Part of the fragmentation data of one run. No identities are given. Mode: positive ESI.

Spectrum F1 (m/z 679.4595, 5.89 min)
VS (>50%): 679.459 | M (5-20%): 151.993,201.143,244.909,263.108,284.196,332.198,343.941,368.040,370.156,426.052,441.850,445.887,473.949,514.001,544.910,585.000,619.003,646.357,647.768,676.505,677.432

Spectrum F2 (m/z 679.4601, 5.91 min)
VS (>50%): 679.458 | M (5-20%): 117.088,151.007,189.098,215.087,216.866,223.004,274.086,280.142,315.150,327.195,342.009,353.108,404.882,436.264,436.903,442.949,451.137,545.170,612.929,616.330,667.887

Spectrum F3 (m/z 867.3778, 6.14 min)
VS (>50%): 453.167 | S (20-50%): 454.172 | M (5-20%): 455.165,456.170 | W (<5%): 437.197

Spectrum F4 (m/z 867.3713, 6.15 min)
VS (>50%): 453.167 | S (20-50%): 454.168,455.164 | M (5-20%): 437.201

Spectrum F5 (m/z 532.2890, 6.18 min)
VS (>50%): 437.193,438.194 | S (20-50%): 119.084 | M (5-20%): 55.012,118.079,118.095,120.082,135.079,195.135,203.019,208.971,229.158,289.275,333.017,336.987,364.999,367.930,382.776,434.513,434.907,439.207,466.933

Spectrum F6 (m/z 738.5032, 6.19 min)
VS (>50%): 738.504 | S (20-50%): 130.998,175.048,217.865,268.158,328.866,403.096,437.188,438.197,499.098,703.294 | M (5-20%): 143.113,169.017,185.125,260.948,285.098,507.137,527.268,552.112,599.168,604.215,702.335

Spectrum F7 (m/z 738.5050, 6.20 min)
VS (>50%): 738.513 | S (20-50%): 99.976,115.036,140.959,221.049,224.935,297.163,438.205,453.174,626.125,648.993 | M (5-20%): 175.029,244.060,249.167,298.961,320.975,373.003,551.505,558.967,575.910,633.389,644.015

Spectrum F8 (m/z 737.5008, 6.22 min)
VS (>50%): 737.500 | M (5-20%): 117.092,118.094,127.046,176.065,181.136,263.085,341.211,360.943,419.044,428.941,437.190,438.193,457.068,480.999,512.996,517.133,533.049,592.961,635.993,637.002,710.531

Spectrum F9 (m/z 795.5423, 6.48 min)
VS (>50%): 795.539 | M (5-20%): 149.013,165.974,227.161,233.986,317.140,370.696,415.397,427.308,432.171,460.986,480.894,527.186,556.971,563.493,594.530,612.732,627.016,688.037,694.990,703.052,703.347

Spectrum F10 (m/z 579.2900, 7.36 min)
VS (>50%): 301.138 | S (20-50%): 302.140 | M (5-20%): 84.083,86.098,97.103,114.094,129.023,145.136,217.138,223.152,234.032,236.966,255.216,271.207,299.700,301.054,303.150,304.156,334.092,342.170,537.173,576.377

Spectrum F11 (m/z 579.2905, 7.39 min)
VS (>50%): 301.137 | S (20-50%): 302.139 | M (5-20%): 148.078,151.009,177.108,236.985,247.241,258.814,284.269,286.341,301.184,304.107,312.232,363.921,375.241,383.207,394.987,439.225,455.916,467.195,541.790,562.299

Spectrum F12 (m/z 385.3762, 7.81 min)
VS (>50%): 324.326 | S (20-50%): 326.323 | M (5-20%): 83.089,90.974,123.087,140.919,143.087,181.120,209.117,219.898,237.083,241.110,273.130,288.857,321.189,324.268,324.379,325.325,325.396,328.088,341.656,348.291

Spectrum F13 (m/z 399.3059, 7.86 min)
VS (>50%): 399.308 | M (5-20%): 87.904,154.155,159.078,164.930,167.069,168.091,172.955,181.005,182.941,190.849,243.046,296.324,299.305,300.996,312.302,339.253,343.214,356.193,366.418,397.290,397.413

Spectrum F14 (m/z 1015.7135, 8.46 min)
VS (>50%): 685.433,686.436 | S (20-50%): 687.445 | M (5-20%): 236.101,244.085,261.131,275.154,353.264,422.392,451.826,456.681,486.021,519.242,543.217,591.384,622.941,643.198,651.092,685.572,687.839,692.079,1013.708

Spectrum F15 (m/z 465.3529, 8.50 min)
VS (>50%): 465.353 | M (5-20%): 121.106,167.980,169.048,206.004,214.266,242.962,278.080,310.800,311.085,323.220,328.314,353.228,368.351,369.365,382.321,385.031,404.322,448.974,457.756,463.230,463.508

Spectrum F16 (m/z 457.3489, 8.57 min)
VS (>50%): 457.349 | M (5-20%): 78.105,203.087,219.930,220.140,225.075,236.046,255.229,270.073,274.152,301.144,313.068,372.254,399.147,411.259,413.261,415.021,441.294

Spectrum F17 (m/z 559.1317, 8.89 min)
VS (>50%): 559.128 | S (20-50%): 311.294 | M (5-20%): 140.910,144.077,162.053,166.084,225.059,229.149,242.281,331.181,337.100,366.809,371.224,373.099,379.353,417.288,420.310,429.835,456.863,491.881,527.496,543.430

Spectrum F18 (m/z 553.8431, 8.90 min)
VS (>50%): 355.067 | S (20-50%): 223.062,224.062,299.059,356.065,371.100,373.102,550.634,553.844 | M (5-20%): 84.083,87.043,107.967,133.086,183.213,200.118,292.116,297.079,327.202,372.095,467.367,538.437,551.631

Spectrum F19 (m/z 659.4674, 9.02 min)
VS (>50%): 551.323,607.391 | S (20-50%): 495.258,607.463,656.418 | M (5-20%): 81.032,160.984,175.140,197.111,205.106,244.122,389.244,390.256,399.285,412.808,486.564,493.367,521.459,552.350,560.693,561.345,607.498

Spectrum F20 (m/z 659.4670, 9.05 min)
VS (>50%): 495.269,521.456,551.325,607.389 | S (20-50%): 157.105,536.819,651.619,657.454 | M (5-20%): 99.082,175.131,209.119,211.123,233.179,278.129,288.073,319.210,331.209,490.730,493.115,526.036,607.135,657.320

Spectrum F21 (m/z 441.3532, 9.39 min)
VS (>50%): 441.354 | S (20-50%): 439.317 | M (5-20%): 133.102,139.120,149.035,160.944,175.006,184.890,206.164,222.864,231.868,270.092,273.146,286.836,290.860,310.299,348.268,355.169,358.148,405.366,438.496,438.538

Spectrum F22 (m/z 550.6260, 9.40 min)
VS (>50%): 550.626 | M (5-20%): 87.045,89.061,132.097,157.079,168.034,185.078,232.132,233.230,244.172,301.141,311.025,326.304,327.200,338.229,339.162,353.265,405.394,412.857,419.255,467.337,481.339

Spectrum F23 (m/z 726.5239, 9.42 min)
VS (>50%): 685.435 | S (20-50%): 686.436 | M (5-20%): 117.089,186.122,687.439 | W (<5%): 233.172

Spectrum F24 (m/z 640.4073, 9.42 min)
VS (>50%): 87.044,640.402 | S (20-50%): 135.002,137.849,175.128,190.907,197.153,203.134,359.204,372.055,496.443,637.385,638.397 | M (5-20%): 133.083,145.089,157.115,227.095,319.204,369.789,409.016,413.297,637.968

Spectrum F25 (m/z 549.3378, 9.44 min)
VS (>50%): 185.079,549.337 | S (20-50%): 139.074,192.928,268.308,311.147,437.209,489.316,491.332 | M (5-20%): 129.890,137.131,155.062,167.100,183.070,199.095,283.282,288.120,319.179,325.107,326.103,374.068,546.371

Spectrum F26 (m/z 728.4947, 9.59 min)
VS (>50%): 685.435 | S (20-50%): 686.437 | M (5-20%): 687.440

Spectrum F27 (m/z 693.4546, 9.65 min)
VS (>50%): 693.454 | M (5-20%): 211.093,437.213,483.363,505.349,506.348,552.500,691.458 | W (<5%): 105.066,227.121,313.279,329.248,371.172,397.290,415.232,475.347,495.255,549.487,551.498,576.898,643.954,690.464

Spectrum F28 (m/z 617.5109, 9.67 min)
VS (>50%): 617.509 | S (20-50%): 615.578 | M (5-20%): 134.929,293.190,329.245,330.242,351.291,446.328,613.358 | W (<5%): 123.116,140.061,231.076,318.870,328.048,331.253,341.197,400.275,428.793,532.824,542.666,615.269,615.458

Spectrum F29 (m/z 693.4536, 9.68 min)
VS (>50%): 693.452 | M (5-20%): 100.915,131.068,137.103,140.068,169.103,227.129,260.162,277.152,311.288,313.279,438.236,485.276,505.348,506.374,551.493,552.504,605.271,612.403,690.527,691.456,691.513

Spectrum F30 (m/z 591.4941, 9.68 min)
VS (>50%): 591.498 | M (5-20%): 125.102,133.088,171.029,197.075,221.114,313.269,327.346,329.234,366.170,372.171,389.164,400.430,445.165,447.303,459.326,565.869,587.325,588.383,588.570,589.336,589.394

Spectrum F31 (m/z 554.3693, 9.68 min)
VS (>50%): 554.370 | S (20-50%): 234.116,236.124,551.351,551.625 | M (5-20%): 142.939,144.077,166.089,170.097,232.135,249.170,252.119,252.157,254.134,254.172,255.235,256.230,294.144,549.663,550.633,551.452,552.659

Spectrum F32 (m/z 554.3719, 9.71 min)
VS (>50%): 236.127,254.139,551.630,554.372 | S (20-50%): 192.137,234.109,255.146,498.350,552.360,552.630 | M (5-20%): 88.085,101.065,124.115,186.125,204.134,208.138,253.124,311.284,331.170,442.268,445.140,446.245

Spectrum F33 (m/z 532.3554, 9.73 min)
VS (>50%): 532.361 | M (5-20%): 130.085,133.085,133.108,166.094,205.157,209.088,291.175,298.236,312.323,313.198,329.244,377.212,388.178,395.244,395.311,409.229,419.231,447.391,452.984,513.320,530.175

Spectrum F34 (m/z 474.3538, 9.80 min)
VS (>50%): 474.353 | S (20-50%): 362.230,363.230 | M (5-20%): 84.046,121.016,141.096,149.023,173.102,184.884,191.019,197.081,232.092,248.083,257.144,289.130,305.131,367.060,369.261,414.270,471.332,471.463,472.333

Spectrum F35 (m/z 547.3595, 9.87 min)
VS (>50%): 157.082,413.264 | M (5-20%): 79.953,94.000,116.983,121.064,137.052,151.039,158.082,159.088,189.008,248.205,280.299,284.129,284.263,301.140,414.265,415.284,417.857,428.369,543.361,545.428

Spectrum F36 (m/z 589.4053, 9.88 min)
VS (>50%): 199.130 | S (20-50%): 413.266 | M (5-20%): 95.083,121.099,189.019,199.081,200.132,208.104,221.152,258.143,261.218,262.148,282.269,286.137,291.234,310.313,327.341,426.142,438.293,533.306,587.441,587.558

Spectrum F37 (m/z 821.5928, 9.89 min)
VS (>50%): 821.594 | M (5-20%): 132.104,133.083,157.121,177.108,187.094,205.064,207.067,227.821,244.138,301.134,326.807,335.150,336.142,371.167,414.252,432.213,474.932,475.285,617.515,706.525,775.508

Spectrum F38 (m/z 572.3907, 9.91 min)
VS (>50%): 572.393 | S (20-50%): 202.122,248.127,266.140,348.143,400.248,458.304,460.270 | M (5-20%): 64.917,151.902,219.102,248.093,250.088,288.129,297.108,385.144,399.281,461.272,461.305,463.341,513.365,569.459

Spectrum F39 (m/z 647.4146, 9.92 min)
VS (>50%): 647.413 | M (5-20%): 177.161,179.106,189.126,193.138,207.070,225.119,235.144,253.149,263.122,280.119,281.135,349.200,365.204,405.734,411.299,473.248,474.321,479.326,511.300,587.320,645.553

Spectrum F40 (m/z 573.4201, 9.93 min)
VS (>50%): 571.417,573.422 | S (20-50%): 247.104,248.129,331.239,349.174,461.298,462.298 | M (5-20%): 176.117,220.087,266.139,289.181,331.297,359.231,377.239,400.243,400.808,458.076,460.266,465.252,513.456,570.318

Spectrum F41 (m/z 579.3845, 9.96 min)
VS (>50%): 579.385 | M (5-20%): 171.117,183.068,208.098,211.093,225.108,243.139,301.120,321.065,371.152,371.228,401.414,413.265,421.289,467.259,491.132,537.326,563.607,576.391,577.378,577.441,577.526

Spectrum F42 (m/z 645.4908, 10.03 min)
VS (>50%): 645.491 | M (5-20%): 89.061,116.985,184.888,184.906,199.960,225.090,235.132,257.115,264.138,281.137,313.276,345.263,452.713,475.267,587.391,642.443 | W (<5%): 107.089,184.115,283.151,553.673,642.144

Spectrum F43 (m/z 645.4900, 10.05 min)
VS (>50%): 645.491 | M (5-20%): 87.015,168.062,175.035,208.132,227.134,233.008,255.159,263.127,302.145,305.270,334.212,359.261,363.145,380.248,393.937,415.268,447.038,505.393,506.332,536.297,643.464

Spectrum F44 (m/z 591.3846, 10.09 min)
VS (>50%): 591.384 | S (20-50%): 419.233 | M (5-20%): 93.070,107.974,139.829,147.042,165.050,193.059,194.048,291.233,310.314,311.318,328.351,339.253,343.124,479.267,531.398,573.399,588.417,588.513,588.560,589.415

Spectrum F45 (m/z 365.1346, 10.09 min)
VS (>50%): 81.070,134.998,137.101,149.130,150.049,158.159,182.154,183.186,184.188,184.215,202.897,235.244,255.108,309.141,350.338,363.183 | S (20-50%): 153.157,191.171,256.256,306.164,324.314,349.323

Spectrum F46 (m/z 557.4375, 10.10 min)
VS (>50%): 557.439 | M (5-20%): 107.974 | W (<5%): 80.950,87.043,161.093,167.105,177.063,177.113,186.902,191.897,231.096,273.232,298.270,351.094,370.895,463.209,491.264,496.654,516.831,522.114,539.476,554.535

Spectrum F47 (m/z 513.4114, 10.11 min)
VS (>50%): 513.411 | W (<5%): 107.967,139.110,151.156,176.062,184.888,197.157,256.259,257.262,307.801,320.787,323.903,354.256,401.219,427.942,447.051,467.402,473.889,474.330,478.500,510.339,510.831

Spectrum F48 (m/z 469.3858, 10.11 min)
VS (>50%): 469.385 | M (5-20%): 95.083,116.056,135.005,139.033,184.888,198.961,217.191,223.090,230.243,240.237,253.143,272.289,301.127,355.185,357.158,407.061,413.274,416.334,428.304,451.860,467.385

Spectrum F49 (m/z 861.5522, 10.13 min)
VS (>50%): 415.175,471.238,527.299,581.237 | S (20-50%): 416.178,472.243,528.304,563.231,582.239,637.302,675.347,693.358,731.413 | M (5-20%): 473.247,529.310,583.364,584.369,619.290,620.293,638.309,676.353,861.548

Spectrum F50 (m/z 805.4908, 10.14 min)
VS (>50%): 415.172,471.239,527.299 | S (20-50%): 528.298,563.229,564.232,675.360 | M (5-20%): 149.057,163.112,171.982,195.105,416.179,426.968,471.314,472.241,528.363,529.304,581.234,582.247,721.452,732.421,788.455

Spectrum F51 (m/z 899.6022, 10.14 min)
VS (>50%): 899.601 | S (20-50%): 219.173 | M (5-20%): 101.099,117.086,157.116,185.115,200.126,220.175,249.224,261.192,416.659,461.298,537.410,815.959 | W (<5%): 249.118,262.193,492.503,587.335,681.416,683.462,775.337,827.458

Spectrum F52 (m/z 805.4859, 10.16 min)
VS (>50%): 415.174,471.239,527.298 | S (20-50%): 117.090,472.240,528.307 | M (5-20%): 87.039,133.106,200.118,305.190,365.243,414.203,416.180,440.134,564.232,619.290,620.295,668.848,675.342,675.481,677.063,803.521

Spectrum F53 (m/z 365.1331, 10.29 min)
VS (>50%): 80.948,105.048,149.132,165.927,170.969,179.108,183.184,184.882,223.096,248.158,324.317,343.245,363.288 | S (20-50%): 166.166,352.249

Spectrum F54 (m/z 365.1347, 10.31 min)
VS (>50%): 91.000,109.100,124.112,138.909,184.171,184.891,207.204,245.154,273.257,289.874,304.194,308.292,347.186,350.074 | S (20-50%): 84.044,158.958,158.975,195.132,232.089,288.846

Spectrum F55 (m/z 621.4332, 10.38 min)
VS (>50%): 621.434 | S (20-50%): 619.366 | M (5-20%): 117.088,159.116,162.018,166.099,176.061,178.123,352.802,359.144,367.198,371.166,385.188,414.742,446.660,455.194,506.471,552.286,576.369,606.607,611.479,619.480

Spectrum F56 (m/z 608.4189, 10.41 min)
VS (>50%): 146.142,221.043,314.280,493.266,495.319,547.388,567.800,604.897,605.409,608.417 | S (20-50%): 149.062,179.106,185.155,187.035,226.081,283.279,360.204,364.176,438.297,441.290,545.365,588.890

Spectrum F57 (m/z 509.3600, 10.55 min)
VS (>50%): 509.358 | S (20-50%): 507.326 | M (5-20%): 133.088,151.037,181.112,190.877,242.848,252.932,271.221,282.931,283.258,353.224,371.161,373.004,385.184,391.220,398.236,441.437,448.057,463.265,507.264,507.355

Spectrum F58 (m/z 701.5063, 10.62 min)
VS (>50%): 701.510 | M (5-20%): 89.060,112.153,157.118,175.130,176.062,200.118,206.130,239.138,255.156,267.151,352.895,388.233,395.177,432.224,467.303,488.299,495.030,496.827,585.386,675.433,699.471

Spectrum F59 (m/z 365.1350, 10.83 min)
VS (>50%): 62.090,113.096,125.133,257.227,284.303,303.197,363.323 | S (20-50%): 185.892,202.114,284.793,324.325,340.279

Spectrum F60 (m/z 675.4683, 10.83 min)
VS (>50%): 80.950,99.078,162.053,165.089,175.035,184.893,197.117,247.197,251.142,254.990,339.173,355.435,371.162,384.821,418.226,447.366,479.256,567.302,607.003,617.504,621.399,672.601

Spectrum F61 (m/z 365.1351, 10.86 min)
VS (>50%): 158.960,170.149,183.186,191.061,194.957,226.952,252.157,254.191,292.184,349.315,363.168 | S (20-50%): 70.004,168.994,275.794,281.054,307.926

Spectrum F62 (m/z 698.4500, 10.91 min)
VS (>50%): 113.848,186.128,229.140,243.164,293.211,364.897,446.543,545.338,663.487,696.464,696.639,698.450 | S (20-50%): 149.130,157.123,185.126,218.148,226.946,257.183,430.388,543.005,545.180,566.589

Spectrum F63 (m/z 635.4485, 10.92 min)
VS (>50%): 635.449 | S (20-50%): 633.435 | M (5-20%): 111.097,181.086,185.131,226.956,237.102,260.198,270.963,341.208,342.962,391.169,441.529,465.368,467.279,521.307,523.325,524.325,532.366,536.995,552.450,617.421

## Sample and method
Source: Pseudomonas aeruginosa
Instrument: maXis
Preparation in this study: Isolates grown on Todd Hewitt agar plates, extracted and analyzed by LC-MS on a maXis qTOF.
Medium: Todd Hewitt agar
Material: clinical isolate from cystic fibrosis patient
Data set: CF Strains Todd Hewitt Agar
